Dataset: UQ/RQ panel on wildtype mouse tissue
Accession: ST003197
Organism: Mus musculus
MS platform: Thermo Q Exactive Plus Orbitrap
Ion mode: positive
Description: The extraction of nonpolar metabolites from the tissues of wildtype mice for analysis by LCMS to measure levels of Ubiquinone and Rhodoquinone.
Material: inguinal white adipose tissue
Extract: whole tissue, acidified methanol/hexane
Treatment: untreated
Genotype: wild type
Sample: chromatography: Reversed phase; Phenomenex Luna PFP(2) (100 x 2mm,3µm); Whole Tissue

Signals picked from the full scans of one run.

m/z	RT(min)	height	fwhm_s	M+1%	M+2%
605.5	0.03	1.8e4	1	55	-
815.7	0.07	1.4e4	7	-	-
836.5	0.07	1.2e4	7	-	-
603.5	0.07	1.6e4	4	-	-
818.6	0.08	9.4e3	5	-	-
605.5	0.08	1.7e4	1	48	-
605.5	0.09	1.6e4	1	-	-
605.5	0.11	1.8e4	1	40	-
603.5	0.13	1.6e4	2	-	-
818.6	0.13	8.7e3	1	60	-
605.5	0.13	1.7e4	1	-	-
603.5	0.14	1.6e4	3	-	-
610.2	0.15	1.4e4	5	-	-
605.5	0.17	2.0e4	1	-	-
603.5	0.18	1.3e4	2	-	-
605.5	0.19	1.8e4	1	38	-
836.5	0.20	1.3e4	7	-	-
815.7	0.20	1.2e4	3	-	-
760.6	0.23	2.6e4	22	-	-
605.5	0.23	1.8e4	2	-	-
610.2	0.24	1.3e4	4	-	-
603.5	0.25	1.4e4	2	-	-
605.5	0.26	1.8e4	1	-	-
665.5	0.26	1.1e4	14	-	-
606.6	0.27	9.0e3	2	-	-
603.5	0.27	1.5e4	1	-	-
815.7	0.28	1.0e4	1	-	-
603.5	0.29	1.5e4	1	-	-
610.2	0.29	1.5e4	4	-	-
605.5	0.30	1.5e4	1	42	-
605.5	0.31	1.8e4	1	-	-
603.5	0.31	1.4e4	2	-	-
605.5	0.33	1.6e4	1	-	-
815.7	0.34	1.3e4	5	-	-
605.5	0.35	1.7e4	2	-	-
603.5	0.38	1.5e4	2	46	-
815.7	0.39	1.0e4	1	49	-
603.5	0.40	1.4e4	2	-	-
815.7	0.40	1.2e4	1	-	-
605.5	0.40	1.6e4	1	-	-
601.5	0.41	9.0e3	2	-	-
605.5	0.42	1.6e4	1	-	-
610.2	0.42	1.3e4	17	-	-
603.5	0.42	9.7e3	1	51	-
605.5	0.44	2.0e4	1	41	-
760.6	0.44	2.8e4	1	-	-
603.5	0.45	1.8e4	2	29	-
605.5	0.45	2.5e4	1	-	-
761.6	0.45	1.8e4	3	-	-
815.7	0.45	1.5e4	2	55	-
844.6	0.45	8.9e3	8	-	-
663.5	0.46	3.9e4	4	-	-
606.6	0.46	1.1e4	5	-	-
717.5	0.46	9.6e3	3	-	-
836.5	0.46	1.9e4	7	-	-
603.5	0.46	2.1e4	1	37	-
680.5	0.46	1.1e4	3	-	-
600.5	0.46	8.8e3	3	-	-
760.6	0.47	4.0e4	2	-	-
818.6	0.47	1.3e4	2	-	-
735.6	0.47	1.2e4	4	-	-
793.6	0.47	9.6e3	4	-	-
616.5	0.47	8.6e3	1	38	-
749.5	0.47	2.0e4	5	-	-
758.6	0.47	1.1e4	4	-	-
614.5	0.47	9.5e3	2	39	-
724.5	0.47	3.9e4	2	52	17
846.6	0.47	1.6e4	2	-	-
628.5	0.47	1.5e4	7	-	-
730.6	0.47	1.3e4	1	-	-
838.6	0.47	1.1e4	5	-	-
776.6	0.47	1.1e4	4	-	-
703.6	0.47	8.8e3	2	-	-
664.5	0.47	3.9e4	5	30	-
750.5	0.47	3.0e4	3	52	-
605.5	0.47	3.0e4	3	-	-
742.5	0.47	2.8e4	4	51	-
620.4	0.47	2.6e4	3	-	-
792.6	0.47	2.6e4	6	-	-
708.5	0.47	2.4e4	4	37	-
716.5	0.47	2.1e4	4	-	-
678.5	0.47	1.8e4	4	46	-
815.7	0.47	1.8e4	2	54	-
872.7	0.47	1.8e4	2	49	-
818.6	0.47	1.4e4	3	57	-
720.6	0.47	1.4e4	4	47	-
746.6	0.47	1.2e4	3	39	-
616.5	0.47	1.2e4	3	-	-
672.5	0.47	1.2e4	3	35	-
635.5	0.47	1.1e4	3	29	-
642.5	0.47	1.1e4	3	-	-
700.5	0.47	9.7e3	3	53	-
748.5	0.48	3.5e4	3	-	-
788.6	0.48	3.2e4	5	48	-
812.5	0.48	3.2e4	4	64	17
734.6	0.48	2.9e4	7	-	-
722.5	0.48	1.8e4	4	52	-
840.6	0.48	1.8e4	6	-	-
701.4	0.48	1.4e4	3	55	-
601.5	0.48	1.2e4	7	-	-
641.4	0.48	1.2e4	3	-	-
764.5	0.48	1.1e4	2	-	-
688.5	0.48	1.1e4	3	-	-
806.6	0.48	1.0e4	5	61	-
810.6	0.48	1.0e4	3	63	-
686.5	0.48	1.0e4	2	51	-
834.6	0.48	9.9e3	1	50	-
767.5	0.48	1.4e4	4	-	-
774.6	0.48	1.3e4	4	-	-
644.5	0.48	1.3e4	4	38	-
600.5	0.48	1.2e4	2	-	-
627.5	0.48	2.9e4	5	-	-
608.4	0.48	2.1e4	1	21	-
846.6	0.48	1.4e4	3	53	-
732.6	0.48	1.3e4	5	-	-
837.5	0.48	1.1e4	6	-	-
652.4	0.48	1.6e4	1	34	-
696.4	0.48	1.1e4	2	-	-
815.7	0.49	1.7e4	4	-	-
604.5	0.50	8.7e3	3	-	-
760.6	0.52	2.6e4	1	-	-
605.5	0.52	1.7e4	1	-	-
664.5	0.56	1.4e4	1	-	-
627.5	0.60	1.6e4	1	-	-
605.5	0.61	1.2e4	1	49	-
603.5	0.61	1.2e4	2	41	-
749.5	0.62	9.3e3	2	-	-
605.5	0.62	1.5e4	1	50	-
815.7	0.62	1.1e4	3	53	-
748.5	0.63	1.2e4	9	-	-
605.5	0.64	1.5e4	1	-	-
627.5	0.64	2.0e4	2	-	-
620.4	0.64	1.3e4	4	-	-
605.5	0.65	1.8e4	4	-	-
724.5	0.65	1.5e4	24	-	-
601.5	0.65	1.2e4	2	49	-
628.5	0.65	1.1e4	4	-	-
836.5	0.66	1.2e4	7	-	-
815.7	0.67	1.2e4	3	53	-
616.5	0.67	1.9e4	2	33	-
742.5	0.67	1.1e4	32	54	-
603.5	0.69	1.2e4	2	-	-
674.5	0.69	1.2e4	2	-	-
749.5	0.70	1.1e4	24	-	-
603.5	0.70	1.2e4	2	-	-
836.5	0.70	1.1e4	2	-	-
766.5	0.71	1.7e4	32	-	-
732.6	0.71	1.2e4	3	-	-
904.6	0.72	1.7e4	9	-	-
600.5	0.72	8.9e3	3	-	-
605.5	0.73	1.5e4	1	-	-
603.5	0.73	1.3e4	1	44	-
620.4	0.73	1.5e4	7	-	-
610.2	0.74	1.3e4	6	-	-
603.5	0.74	9.1e3	1	-	-
611.2	0.74	9.2e3	24	-	-
605.5	0.75	1.4e4	1	-	-
720.6	0.77	8.6e3	18	-	-
605.5	0.77	1.4e4	2	-	-
603.5	0.79	1.4e4	2	-	-
605.5	0.80	1.4e4	1	-	-
610.2	0.80	1.4e4	19	-	-
603.5	0.80	1.4e4	1	39	-
603.5	0.82	1.2e4	1	40	-
605.5	0.82	1.6e4	1	38	-
603.5	0.83	1.3e4	1	-	-
605.5	0.83	1.6e4	1	-	-
836.5	0.84	1.3e4	10	-	-
884.6	0.84	1.1e4	2	55	-
840.6	0.85	2.6e4	3	51	-
815.7	0.86	1.2e4	9	-	-
815.7	0.88	1.2e4	4	55	-
603.5	0.88	1.5e4	3	-	-
750.5	0.88	1.3e4	22	-	-
688.6	0.88	1.2e4	2	54	-
789.5	0.89	3.4e4	2	-	-
605.5	0.89	1.8e4	2	-	-
619.5	0.89	1.0e4	1	43	-
641.4	0.91	1.0e4	1	-	-
603.5	0.93	1.5e4	2	44	-
620.4	0.93	1.5e4	7	-	-
605.5	0.93	1.6e4	1	53	-
605.5	0.94	1.7e4	1	-	-
792.6	0.94	2.3e4	22	-	-
603.5	0.94	1.4e4	1	29	-
732.5	0.96	1.7e4	5	42	-
603.5	0.96	1.6e4	1	38	-
663.5	0.96	3.2e4	21	-	-
815.7	0.97	1.2e4	2	-	-
776.6	0.97	8.8e3	6	61	-
603.5	0.98	1.5e4	1	-	-
605.5	0.98	1.7e4	2	-	-
601.5	0.98	1.1e4	4	53	-
761.6	0.98	1.4e4	24	-	-
815.7	0.98	1.2e4	2	44	-
688.5	0.99	2.3e4	5	-	-
627.5	1.00	2.3e4	44	-	-
760.6	1.00	2.8e4	40	-	-
605.5	1.01	1.6e4	1	-	-
846.6	1.01	1.1e4	6	-	-
645.5	1.01	8.8e3	2	-	-
722.5	1.02	1.2e4	25	-	-
818.6	1.02	1.1e4	28	49	-
644.5	1.03	3.6e4	3	36	10
734.6	1.03	1.8e4	32	-	-
887.6	1.04	1.0e4	69	-	-
605.5	1.04	1.6e4	1	43	-
815.7	1.04	1.3e4	13	60	-
678.5	1.04	1.3e4	22	50	-
601.5	1.05	1.3e4	3	-	-
836.5	1.06	1.2e4	13	-	-
644.5	1.06	3.1e4	1	-	-
600.5	1.06	3.1e4	5	-	-
603.5	1.07	1.5e4	1	-	-
605.5	1.07	1.9e4	2	48	-
605.5	1.08	1.6e4	1	-	-
634.5	1.08	1.4e4	55	60	-
605.5	1.09	1.7e4	1	-	-
603.5	1.10	1.7e4	2	54	-
746.6	1.10	1.7e4	3	40	-
601.5	1.10	9.5e3	1	-	-
702.5	1.11	1.2e4	1	-	-
605.5	1.11	1.7e4	2	44	-
603.5	1.12	1.4e4	2	-	-
610.2	1.12	1.2e4	9	-	-
702.5	1.13	2.5e4	2	47	-
658.5	1.13	1.1e4	1	-	-
750.5	1.14	1.3e4	27	-	-
836.5	1.15	1.2e4	11	-	-
605.5	1.15	1.8e4	1	38	-
766.5	1.15	1.4e4	2	-	-
605.5	1.17	1.5e4	1	-	-
658.5	1.17	3.9e4	3	35	-
766.5	1.17	1.4e4	27	-	-
702.5	1.17	8.7e3	1	-	-
734.6	1.18	1.7e4	29	-	-
605.5	1.19	1.5e4	1	-	-
603.5	1.22	1.5e4	2	50	-
815.7	1.22	1.3e4	2	44	-
708.5	1.22	1.1e4	3	-	-
663.5	1.22	3.2e4	31	-	-
605.5	1.22	1.6e4	1	-	-
620.4	1.23	1.5e4	4	-	-
603.5	1.23	1.4e4	1	-	-
601.5	1.23	9.6e3	8	44	-
603.5	1.24	1.4e4	2	-	-
620.4	1.25	1.4e4	6	-	-
605.5	1.26	1.6e4	3	43	-
603.5	1.27	1.5e4	1	-	-
761.6	1.28	1.3e4	28	-	-
605.5	1.28	1.5e4	1	-	-
815.7	1.28	1.3e4	11	-	-
603.5	1.28	1.3e4	1	-	-
610.2	1.29	1.2e4	21	-	-
818.6	1.30	9.6e3	3	-	-
603.5	1.31	1.2e4	1	-	-
605.5	1.32	1.9e4	2	41	-
836.5	1.32	1.1e4	6	-	-
603.5	1.32	1.2e4	2	-	-
672.5	1.35	2.0e4	8	-	-
818.6	1.35	9.3e3	2	-	-
605.5	1.35	1.7e4	1	-	-
603.5	1.37	1.3e4	2	-	-
716.5	1.37	1.3e4	7	-	-
605.5	1.37	1.5e4	2	-	-
627.5	1.38	1.9e4	2	-	-
818.6	1.39	9.1e3	20	-	-
792.6	1.39	3.6e4	86	-	-
605.5	1.40	1.7e4	1	42	-
628.5	1.40	2.6e4	4	-	-
603.5	1.41	1.2e4	1	-	-
605.5	1.42	1.6e4	1	-	-
605.5	1.42	1.6e4	1	47	-
603.5	1.42	1.4e4	2	-	-
815.7	1.43	1.2e4	5	56	-
605.5	1.45	1.7e4	1	47	-
836.5	1.45	1.3e4	11	-	-
603.5	1.45	1.3e4	1	-	-
620.4	1.46	1.3e4	11	-	-
603.5	1.49	1.4e4	4	-	-
788.6	1.51	1.8e4	59	-	-
761.6	1.51	1.3e4	15	-	-
620.4	1.52	1.2e4	2	-	-
627.5	1.52	2.1e4	13	49	-
815.7	1.52	1.3e4	5	41	-
634.4	1.53	9.9e3	1	-	-
605.5	1.57	1.5e4	1	-	-
793.6	1.58	1.8e4	63	-	-
605.5	1.58	1.4e4	1	-	-
762.6	1.59	1.0e4	5	-	-
603.5	1.59	1.3e4	3	41	-
605.5	1.60	1.6e4	1	-	-
605.5	1.61	1.6e4	1	-	-
872.7	1.63	9.5e3	3	-	-
836.5	1.63	1.2e4	4	-	-
603.5	1.64	1.4e4	1	-	-
620.4	1.65	1.3e4	12	-	-
603.5	1.66	1.5e4	3	44	-
788.6	1.67	1.5e4	8	-	-
766.5	1.68	1.2e4	12	-	-
605.5	1.69	1.5e4	1	53	-
603.5	1.71	1.4e4	3	-	-
836.5	1.71	1.1e4	8	-	-
605.5	1.73	1.7e4	1	42	-
610.2	1.75	1.3e4	37	-	-
605.5	1.75	1.5e4	2	-	-
642.5	1.76	9.4e3	5	-	-
603.5	1.76	1.2e4	1	52	-
815.7	1.77	1.1e4	15	-	-
601.5	1.77	9.4e3	6	-	-
760.6	1.79	2.7e4	21	-	-
836.5	1.80	1.1e4	2	-	-
818.6	1.82	9.2e3	11	-	-
605.5	1.82	1.4e4	1	45	-
603.5	1.82	1.4e4	3	-	-
761.6	1.82	1.4e4	51	-	-
605.5	1.85	1.5e4	2	-	-
663.5	1.87	2.9e4	41	-	-
605.5	1.87	1.5e4	1	-	-
603.5	1.89	1.3e4	4	-	-
818.6	1.90	9.9e3	5	-	-
605.5	1.91	1.6e4	3	-	-
836.5	1.93	1.2e4	17	-	-
603.5	1.95	1.3e4	1	-	-
605.5	1.96	1.5e4	1	47	-
603.5	1.97	1.3e4	3	38	-
768.6	2.00	3.0e4	23	-	-
605.5	2.01	1.7e4	3	38	-
603.5	2.01	1.2e4	3	-	-
601.5	2.02	1.1e4	3	-	-
605.5	2.03	1.3e4	1	56	-
872.7	2.03	8.6e3	4	-	-
605.5	2.04	1.3e4	1	-	-
818.6	2.05	1.0e4	11	-	-
603.5	2.06	1.3e4	1	-	-
605.5	2.07	1.5e4	1	-	-
603.5	2.08	1.2e4	1	-	-
766.5	2.10	1.4e4	29	-	-
603.5	2.10	1.4e4	1	-	-
760.6	2.11	2.5e4	5	-	-
605.5	2.11	1.7e4	3	33	-
815.7	2.11	1.3e4	16	-	-
603.5	2.12	1.1e4	1	-	-
744.6	2.13	9.1e3	18	-	-
815.7	2.13	1.2e4	11	48	-
605.5	2.14	1.4e4	1	-	-
601.5	2.14	9.0e3	9	-	-
769.6	2.14	1.7e4	65	-	-
603.5	2.15	1.2e4	1	-	-
701.4	2.16	9.0e3	14	36	-
605.5	2.17	1.5e4	1	-	-
605.5	2.18	1.6e4	1	-	-
605.5	2.20	1.7e4	1	35	-
605.5	2.21	1.5e4	1	42	-
768.6	2.21	3.4e4	13	-	-
605.5	2.22	1.8e4	1	-	-
603.5	2.23	1.0e4	1	55	-
678.5	2.23	1.3e4	60	-	-
620.4	2.23	2.2e4	15	51	-
665.5	2.23	1.0e4	4	-	-
834.2	2.24	1.0e4	14	-	-
605.5	2.25	1.3e4	1	57	-
768.6	2.26	3.2e4	5	-	-
836.5	2.26	1.1e4	14	-	-
605.5	2.26	1.7e4	2	-	-
610.2	2.28	1.1e4	18	-	-
605.5	2.30	1.6e4	1	48	-
603.5	2.30	1.4e4	4	-	-
605.5	2.31	1.4e4	1	-	-
815.7	2.31	1.2e4	2	43	-
605.5	2.33	1.4e4	1	44	-
644.5	2.34	9.2e3	40	-	-
815.7	2.34	1.2e4	2	53	-
768.6	2.34	3.2e4	36	-	-
603.5	2.34	1.3e4	3	-	-
836.5	2.38	1.2e4	17	-	-
605.5	2.38	1.6e4	1	-	-
603.5	2.39	1.3e4	2	-	-
605.5	2.40	1.7e4	2	-	-
766.5	2.40	1.2e4	14	-	-
627.5	2.41	2.1e4	59	-	-
815.7	2.41	1.1e4	4	54	-
603.5	2.42	1.2e4	2	-	-
815.7	2.43	1.0e4	1	67	-
603.5	2.43	1.4e4	1	-	-
605.5	2.44	1.5e4	2	41	-
818.6	2.44	9.4e3	22	62	-
603.5	2.46	1.3e4	2	39	-
664.5	2.48	1.9e4	1	-	-
601.5	2.49	1.0e4	7	-	-
603.5	2.49	1.5e4	2	-	-
603.5	2.50	1.3e4	1	-	-
603.5	2.51	1.3e4	1	-	-
610.2	2.51	1.0e4	4	-	-
818.6	2.53	9.1e3	4	-	-
605.5	2.53	1.9e4	2	-	-
605.5	2.54	1.5e4	1	-	-
603.5	2.55	1.4e4	2	-	-
605.5	2.55	1.6e4	1	-	-
815.7	2.56	1.1e4	8	-	-
